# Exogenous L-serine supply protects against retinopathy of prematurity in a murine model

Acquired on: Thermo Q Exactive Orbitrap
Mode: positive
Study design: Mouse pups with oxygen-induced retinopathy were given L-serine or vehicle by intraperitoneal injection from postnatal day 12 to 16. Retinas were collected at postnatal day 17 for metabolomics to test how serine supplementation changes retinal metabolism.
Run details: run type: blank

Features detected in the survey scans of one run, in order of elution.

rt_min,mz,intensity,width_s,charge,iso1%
6.90,140.0703,6.8e3,90,-,-
6.90,225.0414,6.1e3,21,-,-
6.90,172.1691,5.6e3,48,-,-
6.92,132.0653,2.0e4,19,-,-
6.92,166.0494,7.1e3,31,-,-
6.92,134.1173,6.2e3,47,-,-
6.92,135.0876,6.0e3,27,-,-
6.92,103.0392,5.8e3,13,-,-
6.92,177.1268,5.7e3,36,-,-
6.97,273.0392,1.0e4,177,-,-
6.97,78.3581,6.9e3,37,-,-
6.97,227.1747,6.2e3,11,-,-
6.97,243.2060,5.7e3,8,-,-
6.99,145.0134,4.0e4,27,-,-
6.99,124.1120,8.2e3,149,-,-
6.99,420.9513,7.4e3,90,-,-
6.99,316.2836,6.2e3,12,-,-
7.01,288.2021,5.5e3,11,-,-
7.03,144.9507,3.8e4,21,-,-
7.03,183.0758,1.4e4,16,-,-
7.03,631.8029,8.8e3,13,-,-
7.03,397.9149,5.5e3,9,-,-
7.06,74.0854,7.7e3,109,-,-
7.06,122.0080,6.7e3,76,-,-
7.08,144.1017,8.1e3,29,-,-
7.08,172.0711,5.6e3,15,-,-
7.08,259.1895,5.6e3,19,-,-
7.10,146.9484,1.7e4,20,-,-
7.10,339.3442,1.5e4,251,-,-
7.10,385.1774,1.2e4,89,-,-
7.10,140.0340,8.6e3,19,-,-
7.10,107.0857,6.9e3,138,-,-
7.10,399.3461,6.3e3,23,-,-
7.10,123.1168,6.1e3,8,-,-
7.12,137.0456,2.3e4,16,-,-
7.12,251.0630,1.0e4,12,-,-
7.12,143.0813,6.9e3,53,-,-
7.12,125.0596,6.1e3,16,-,-
7.15,187.1435,7.2e3,13,-,-
7.15,274.2731,6.0e3,23,-,-
7.17,145.0141,3.3e4,13,-,-
7.17,116.0020,6.5e3,24,-,-
7.17,107.0606,6.4e3,54,-,-
7.21,211.0706,2.2e4,17,-,-
7.21,83.0860,6.3e3,15,-,-
7.21,174.1120,6.2e3,41,-,-
7.21,127.1229,5.8e3,57,-,-
7.23,204.0432,1.6e4,28,-,-
7.23,133.1050,9.9e3,24,-,-
7.23,238.9138,7.6e3,81,-,-
7.23,215.1384,6.2e3,17,-,-
7.26,200.0579,1.8e4,95,-,-
7.26,122.0564,1.7e4,48,-,-
7.26,112.0395,1.0e4,119,-,-
7.26,121.0841,8.2e3,13,-,-
7.26,84.6754,7.3e3,96,-,-
7.28,103.0545,7.6e3,17,-,-
7.28,169.0854,5.8e3,7,-,-
7.28,289.1418,5.8e3,11,-,-
7.30,175.1094,1.4e4,9,-,-
7.30,242.1046,1.2e4,70,-,-
7.30,382.8760,6.6e3,17,-,-
7.30,343.1303,6.5e3,20,-,-
7.32,128.1012,1.3e4,16,-,-
7.32,111.0812,1.2e4,16,-,-
7.32,187.0034,6.7e3,39,-,-
7.32,125.0960,6.2e3,39,-,-
7.32,433.3301,6.0e3,8,-,-
7.32,198.1846,5.8e3,11,-,-
7.34,174.0381,5.6e3,8,-,-
7.39,75.0558,3.7e4,5,-,-
7.39,128.0818,1.8e4,5,-,-
7.39,116.0819,1.7e4,12,-,-
7.39,131.0814,1.3e4,8,-,-
7.39,103.0868,1.2e4,16,-,-
7.39,145.0969,1.0e4,16,-,-
7.39,167.0924,8.3e3,19,-,-
7.39,150.0659,7.3e3,60,-,-
7.39,87.0922,6.9e3,13,-,-
7.39,78.9847,5.8e3,8,-,-
7.41,175.1096,1.0e4,8,-,-
7.41,189.0402,6.1e3,47,-,-
7.41,128.1433,5.8e3,20,-,-
7.41,109.0650,5.7e3,17,-,-
7.41,323.1623,5.6e3,15,-,-
7.43,187.0708,2.8e4,17,-,-
7.43,182.1171,6.0e3,28,-,-
7.46,147.0760,5.9e3,23,-,-
7.46,195.0871,5.9e3,11,-,-
7.48,119.0704,3.1e4,13,-,-
7.48,209.0526,8.3e3,16,-,-
7.48,177.0573,7.7e3,116,-,-
7.48,276.1070,6.7e3,78,-,-
7.50,71.0497,1.6e4,15,-,-
7.50,279.0863,1.1e4,12,-,-
7.50,78.3580,6.5e3,39,-,-
7.50,169.0854,5.7e3,9,-,-
7.52,83.0497,2.2e4,12,-,-
7.52,101.0600,2.0e4,20,-,-
7.52,157.1696,1.8e4,360,-,-
